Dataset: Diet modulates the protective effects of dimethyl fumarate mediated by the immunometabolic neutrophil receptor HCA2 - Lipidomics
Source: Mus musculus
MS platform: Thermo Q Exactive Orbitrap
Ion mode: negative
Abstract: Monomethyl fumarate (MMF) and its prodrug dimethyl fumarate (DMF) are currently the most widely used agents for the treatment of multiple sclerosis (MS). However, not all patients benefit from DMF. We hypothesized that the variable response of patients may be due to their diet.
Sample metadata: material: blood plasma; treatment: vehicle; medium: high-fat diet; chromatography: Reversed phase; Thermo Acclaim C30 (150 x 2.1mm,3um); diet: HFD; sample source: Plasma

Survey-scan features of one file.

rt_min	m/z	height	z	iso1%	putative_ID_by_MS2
16.91	873.6777	1.5e6	1	51
16.91	900.7164	8.2e5	1	52
16.98	692.6220	1.5e6	1	50	C43H82NO5-
16.98	646.6161	1.0e6	1	47	C42H80NO3-
17.17	668.6238	9.9e5	1	47
17.26	745.6173	9.3e5	1	56
17.32	666.6430	4.1e6	1	45	C42H85NO4 [M-H]-
17.32	712.6485	3.4e6	1	48	C43H86NO6-
17.32	702.6198	1.3e6	1	44
17.38	680.6222	4.5e6	1	49
17.38	634.6165	2.7e6	1	44	C41H81NO3 [M-H]-
17.38	670.5937	1.5e6	1	44
17.38	697.6125	1.3e6	1	47
17.61	960.7499	8.3e5	1	62
17.95	694.6370	1.8e7	1	48	C43H84NO5-
17.95	648.6314	1.0e7	1	48
17.95	684.6085	4.7e6	1	47
17.95	711.6272	3.6e6	1	47
18.33	696.6549	9.1e5	1	50
18.39	794.6263	9.5e5	1	61
18.50	988.7800	1.2e6	1	66
19.43	588.8994	1.1e6	1	11
19.75	520.9111	9.6e5	1	10
20.86	980.8659	9.3e5	1	71
20.95	588.8979	9.3e5	1	9
20.95	520.9101	8.4e5	1	10
21.74	588.8987	8.2e5	1	11
36.70	860.8483	1.0e6	1	14
36.76	588.8981	2.2e6	1	11
36.76	656.8858	1.9e6	1	11
36.76	724.8733	1.7e6	1	10
36.76	520.9102	1.7e6	1	7
36.76	792.8607	1.5e6	1	13
